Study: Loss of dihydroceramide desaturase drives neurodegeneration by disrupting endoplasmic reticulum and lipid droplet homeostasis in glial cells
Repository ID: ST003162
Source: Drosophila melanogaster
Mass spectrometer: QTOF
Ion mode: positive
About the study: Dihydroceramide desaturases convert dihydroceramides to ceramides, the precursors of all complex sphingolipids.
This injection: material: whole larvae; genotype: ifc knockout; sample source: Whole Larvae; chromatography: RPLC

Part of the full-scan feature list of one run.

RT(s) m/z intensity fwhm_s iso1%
102 126.092 4.0e3 17 -
102 173.082 3.2e3 3 -
102 239.089 2.9e3 3 -
102 123.054 2.6e3 10 -
102 255.064 2.2e3 3 -
102 916.159 1.6e3 4 146
103 289.141 7.7e3 4 18
103 170.092 5.6e3 23 -
103 143.118 2.4e3 13 -
103 177.124 1.4e3 14 -
103 160.180 1.4e3 13 -
103 759.383 3.8e3 5 39
103 308.198 1.6e3 5 -
103 911.168 1.6e3 4 110
103 229.154 1.4e3 2 -
104 257.058 1.7e3 3 -
104 195.126 1.4e3 3 -
104 903.506 1.6e3 6 170
104 283.131 1.4e3 7 -
104 233.080 1.2e3 5 -
105 101.060 4.8e3 4 -
105 825.929 4.0e3 4 113
105 235.154 3.4e3 4 -
105 273.110 1.6e3 4 -
105 239.148 1.2e3 4 -
105 814.939 6.5e3 4 90
105 833.917 6.1e3 4 90
105 324.238 3.9e3 4 24
105 97.075 3.3e3 124 -
105 329.194 2.1e3 4 -
106 257.136 2.8e3 4 -
106 347.183 2.8e3 5 -
106 267.158 1.3e3 6 -
107 309.227 7.3e3 4 -
107 331.210 5.4e3 4 22
107 326.254 3.4e3 4 18
107 414.322 1.3e3 3 -
107 87.043 1.2e3 10 -
107 358.259 4.1e3 4 -
107 583.377 2.9e3 7 79
107 131.109 1.9e3 10 -
107 227.164 1.4e3 7 -
108 123.088 2.0e3 15 -
108 209.154 1.4e3 13 -
108 322.213 2.4e3 4 -
108 98.061 1.9e3 21 -
109 310.216 3.7e3 4 21
109 282.147 3.1e3 4 -
109 151.096 2.0e3 4 -
109 165.055 2.0e3 27 -
109 226.181 4.2e3 3 -
109 244.191 2.4e3 4 -
109 266.171 2.0e3 4 -
109 393.311 1.6e3 5 34
109 258.891 1.3e3 26 -
109 288.227 1.3e3 4 -
110 163.131 3.3e3 4 -
110 218.211 2.5e3 4 -
110 229.144 2.0e3 3 -
110 430.316 7.3e3 4 31
110 107.071 1.2e3 3 -
111 264.181 6.1e3 5 -
111 59.049 5.2e3 5 -
111 158.089 2.6e3 10 -
111 89.060 1.9e3 4 -
111 55.018 1.6e3 3 -
111 243.157 4.3e3 6 -
111 315.178 1.8e3 4 -
111 348.275 1.3e3 5 -
111 195.135 1.3e3 3 -
111 308.206 1.2e3 6 -
112 382.280 3.2e3 4 27
112 384.296 4.5e3 5 28
112 171.149 3.8e3 4 -
112 221.175 3.8e3 7 -
112 293.197 2.1e3 5 -
112 389.253 1.9e3 6 -
112 287.184 1.5e3 5 -
113 85.076 2.9e3 54 -
113 265.200 2.8e3 5 -
113 171.102 1.5e3 5 -
113 101.065 1.3e3 4 -
113 367.269 1.7e3 5 34
113 131.112 1.7e3 49 -
113 94.042 1.5e3 6 -
114 115.083 1.5e3 8 -
114 88.076 1.3e3 7 -
114 1025.536 7.8e3 4 94
114 1033.522 5.8e3 5 119
115 334.214 2.0e3 8 -
115 137.045 3.1e3 15 -
115 416.337 3.0e3 5 34
115 387.181 1.8e3 4 -
116 274.182 2.2e3 4 -
116 475.280 1.3e3 4 -
116 217.998 2.9e3 23 -
116 324.229 2.3e3 7 22
116 425.137 1.6e3 4 -
116 56.049 1.6e3 22 -
116 113.081 1.6e3 17 -
116 219.997 1.3e3 11 -
117 295.147 1.4e3 46 -
118 131.070 3.5e3 5 -
118 440.322 2.8e3 5 27
118 189.112 2.1e3 5 -
119 368.265 2.1e3 4 -
119 374.185 1.8e3 3 -
119 358.212 1.5e3 5 -
119 105.034 1.3e3 3 -
120 442.337 4.3e3 5 24
120 261.110 4.0e3 4 -
120 277.085 1.7e3 4 -
120 158.087 1.7e3 16 -
120 163.075 3.0e3 4 -
120 228.196 2.6e3 9 -
120 214.925 1.7e3 14 -
120 109.101 1.3e3 4 -
121 456.332 3.1e3 4 46
121 517.363 2.6e3 4 49
121 340.269 2.6e3 6 -
121 233.174 2.1e3 4 -
121 232.227 1.7e3 3 -
122 301.198 2.4e3 5 -
122 85.050 2.2e3 43 -
122 1118.159 1.4e3 5 -
122 279.217 3.0e3 6 -
123 518.276 1.3e3 5 -
123 274.154 1.2e3 4 -
123 77.037 2.9e3 5 -
123 448.234 1.9e3 4 37
123 236.908 1.8e3 48 -
123 527.285 1.6e3 4 27
123 242.123 1.3e3 5 -
124 446.242 7.9e3 4 -
124 409.161 6.4e3 5 30
124 93.068 3.0e3 4 -
124 476.227 2.3e3 4 37
124 281.100 1.9e3 3 -
124 369.169 1.7e3 4 -
124 533.249 1.4e3 4 -
124 330.262 3.5e3 4 23
124 542.248 2.9e3 4 35
125 279.092 4.6e3 3 25
125 129.054 1.5e3 3 -
125 517.270 1.4e3 7 -
125 479.310 1.8e3 4 34
125 380.214 1.8e3 3 -
125 501.294 1.5e3 5 -
126 380.254 1.9e3 9 -
126 87.044 1.6e3 6 -
127 101.071 2.1e3 24 -
127 442.350 1.8e3 5 -
127 426.306 1.5e3 4 -
128 374.290 4.8e3 5 34
128 498.363 1.9e3 5 -
128 214.923 1.8e3 33 -
128 235.190 1.8e3 5 -
128 276.197 1.3e3 6 -
129 500.378 3.1e3 5 31
129 415.212 1.5e3 4 44
130 398.312 1.5e3 6 -
130 416.337 1.4e3 4 -
130 144.982 1.5e3 26 -
131 387.293 4.8e3 8 -
131 306.192 1.3e3 5 -
131 225.209 3.3e3 40 -
131 136.075 2.3e3 22 -
132 199.180 1.7e3 3 -
132 498.804 1.2e3 4 74
132 357.286 5.1e3 5 28
132 326.209 1.8e3 4 -
132 225.113 1.6e3 4 -
133 326.211 1.6e3 4 -
134 274.274 6.6e3 5 16
134 275.186 2.1e3 5 -
134 131.961 1.2e3 27 -
135 458.348 2.5e3 4 31
136 632.415 2.1e3 3 37
136 581.239 2.0e3 5 -
136 95.085 1.6e3 6 -
136 582.246 4.3e3 5 -
136 198.222 2.9e3 4 19
136 210.222 2.8e3 4 -
136 137.045 1.8e3 16 -
137 285.290 1.6e3 4 -
138 246.153 5.1e3 4 -
138 354.284 1.3e3 6 -
138 374.254 1.9e3 5 36
139 388.269 5.4e3 4 24
139 556.406 1.9e3 5 34
139 359.219 1.7e3 5 -
139 55.018 1.5e3 6 -
139 271.274 1.3e3 4 -
139 402.285 4.4e3 5 24
139 345.202 3.4e3 5 -
139 512.344 3.2e3 4 29
139 558.420 1.9e3 6 36
139 356.281 1.3e3 9 -
140 142.118 2.3e3 327 -
140 229.144 1.7e3 5 -
140 85.029 2.6e3 6 -
140 158.154 1.8e3 4 -
141 241.222 3.2e3 38 -
141 285.206 3.1e3 4 21
141 310.257 1.5e3 7 32
141 328.212 5.4e3 4 28
141 293.232 2.5e3 5 -
141 366.169 1.7e3 4 -
141 310.260 1.6e3 3 30
142 502.316 8.3e3 4 33
142 488.301 3.4e3 5 32
142 255.158 2.1e3 3 -
142 350.197 1.8e3 5 -
142 453.167 5.0e3 5 31
142 459.249 4.5e3 5 30
142 369.258 1.9e3 28 32
142 350.194 1.8e3 4 -
142 148.061 1.6e3 8 -
142 530.275 1.4e3 4 46
143 473.264 2.6e3 5 -
143 119.086 2.1e3 4 -
143 474.282 1.7e3 5 -
143 275.186 1.7e3 5 -
143 437.193 1.3e3 4 -
143 440.862 1.6e3 39 -
144 240.232 7.7e3 5 -
144 239.225 7.3e3 43 -
144 453.228 1.4e3 14 -
144 266.244 1.3e3 21 -
145 355.242 1.4e3 22 32
145 270.316 2.4e3 4 -
145 214.253 2.2e3 5 24
146 290.269 3.1e3 5 -
147 440.277 2.2e3 4 20
148 727.511 4.0e3 3 47
149 194.118 3.5e3 4 -
149 428.180 2.5e3 14 -
150 272.259 2.6e3 11 -
150 249.206 3.2e3 5 -
152 368.280 4.7e3 14 28
152 376.260 3.7e3 4 21
153 288.290 3.1e3 6 23
153 616.463 1.3e3 8 47
154 311.222 2.1e3 11 -
154 584.186 2.0e3 6 41
154 408.224 1.9e3 6 -
154 347.253 2.3e3 9 -
154 404.221 1.9e3 5 -
154 760.150 1.8e3 4 -
155 422.313 7.7e3 5 31
155 82.053 5.6e3 12 -
155 789.433 4.6e3 4 44
155 562.205 3.4e3 5 28
155 81.045 2.9e3 10 -
155 749.493 1.8e3 3 -
155 318.254 7.7e3 12 27
155 172.170 2.8e3 4 -
155 465.380 2.5e3 6 38
155 536.139 1.8e3 5 -
156 346.249 7.2e3 7 -
156 134.045 6.9e3 4 -
156 488.313 4.5e3 6 30
156 387.193 3.8e3 4 22
156 298.198 1.9e3 3 -
156 360.175 1.7e3 6 -
156 426.181 5.1e3 13 33
156 338.194 5.0e3 5 22
156 368.296 3.2e3 6 26
156 354.167 2.3e3 5 -
156 474.297 2.1e3 6 37
156 88.040 1.9e3 4 -
156 778.463 1.9e3 4 58
156 431.230 1.7e3 5 -
156 712.103 1.3e3 5 -
157 432.237 1.8e3 6 -
157 445.246 1.6e3 4 -
157 595.288 6.5e3 5 31
157 335.258 5.6e3 5 28
157 502.317 1.7e3 6 -
158 577.277 3.0e3 5 32
158 242.248 3.0e3 6 -
158 516.332 2.9e3 7 42
158 415.212 4.2e3 8 28
158 500.345 2.3e3 5 -
158 230.248 1.7e3 9 -
159 617.269 1.9e3 5 -
160 453.168 1.8e3 10 35
160 111.090 1.8e3 33 -
162 158.961 6.2e3 227 -
162 514.360 7.3e3 4 26
162 298.188 1.3e3 21 -
163 241.222 2.8e3 24 -
164 136.075 1.7e3 28 -
164 227.206 1.5e3 25 -
165 330.228 6.4e3 4 19
165 352.210 2.1e3 5 -
165 339.311 1.7e3 5 -
165 113.061 4.5e3 6 -
165 355.243 2.1e3 8 -
165 252.229 1.3e3 7 -
166 368.184 1.6e3 5 -
166 101.071 1.5e3 23 -
166 288.180 1.3e3 5 -
166 182.082 2.3e3 13 -
166 271.154 1.6e3 6 -
167 147.076 6.6e3 26 15
167 453.228 2.0e3 22 -
167 141.091 1.5e3 5 -
167 577.277 4.7e3 5 32
167 242.918 1.7e3 27 -
167 165.055 1.4e3 28 -
167 617.270 1.3e3 5 38
168 312.290 1.4e3 6 -
168 595.288 3.0e3 5 34
168 978.320 2.2e3 8 50
169 355.255 3.7e3 3 28
169 377.241 1.8e3 4 -
169 456.377 1.4e3 4 -
169 393.216 1.7e3 5 -
169 131.053 1.4e3 11 -
170 155.129 4.5e3 434 -
172 266.244 1.9e3 24 -
172 527.261 1.6e3 4 38
173 396.311 4.0e3 4 33
173 402.322 2.1e3 5 -
173 364.211 2.2e3 5 30
174 593.269 1.8e3 5 -
174 454.293 1.6e3 5 -
174 513.376 1.3e3 6 50
174 571.288 3.6e3 5 28
174 610.814 1.6e3 68 -
175 311.258 5.0e3 5 26
175 553.277 2.9e3 5 37
175 470.304 1.8e3 5 -
175 426.342 1.8e3 7 -
176 176.122 1.9e3 18 -
176 496.267 1.2e3 4 -
176 377.241 2.1e3 4 -
177 355.250 3.0e3 5 -
177 244.264 1.3e3 5 -
177 363.226 1.3e3 5 -
177 540.375 1.3e3 5 42
178 380.281 1.4e3 12 -
178 341.239 1.8e3 5 -
178 439.213 1.8e3 24 -
178 354.243 1.7e3 5 -
179 588.830 1.8e3 67 -
182 380.183 8.4e3 4 23
182 386.265 2.9e3 4 24
182 384.311 2.8e3 9 -
182 191.180 1.8e3 5 -
182 492.311 1.5e3 6 48
182 457.292 1.9e3 4 -
182 705.429 1.3e3 3 61
183 134.045 4.6e3 5 -
183 368.183 2.3e3 5 -
183 719.445 1.7e3 5 55
183 562.153 1.3e3 6 -
183 443.348 6.5e3 7 33
183 352.210 4.3e3 4 22
183 472.310 1.7e3 5 32
184 615.494 4.3e3 4 39
184 59.060 2.3e3 5 -
184 603.495 2.4e3 4 53
184 88.040 1.8e3 5 -
184 239.254 1.3e3 4 -
184 431.347 1.2e3 6 -
185 471.306 5.7e3 5 -
185 414.297 5.6e3 4 -
185 429.332 4.4e3 6 28
185 733.460 2.6e3 4 49
185 209.190 2.1e3 6 -
185 238.253 4.6e3 5 -
185 148.061 3.9e3 5 -
185 415.314 3.0e3 6 -
185 95.085 2.2e3 5 -
185 212.237 1.6e3 5 -
186 458.367 4.8e3 6 21
186 109.101 1.7e3 5 -
186 226.253 4.2e3 6 21
186 113.069 1.3e3 6 -
187 553.277 5.6e3 5 33
187 518.324 2.7e3 6 38
187 571.288 2.4e3 5 -
189 223.064 2.1e3 5 -
189 381.240 1.3e3 25 -
189 274.156 1.7e3 5 -
189 141.092 1.3e3 4 -
190 346.223 3.3e3 4 22
193 396.311 7.8e3 9 30
193 629.510 4.8e3 4 -
193 272.259 2.6e3 5 -
193 576.169 2.3e3 6 -
193 522.400 2.2e3 5 35
193 536.416 2.1e3 6 43
193 435.296 1.3e3 5 44
193 415.317 5.3e3 6 29
193 298.347 4.3e3 5 29
193 554.187 2.8e3 5 33
194 209.191 2.6e3 5 -
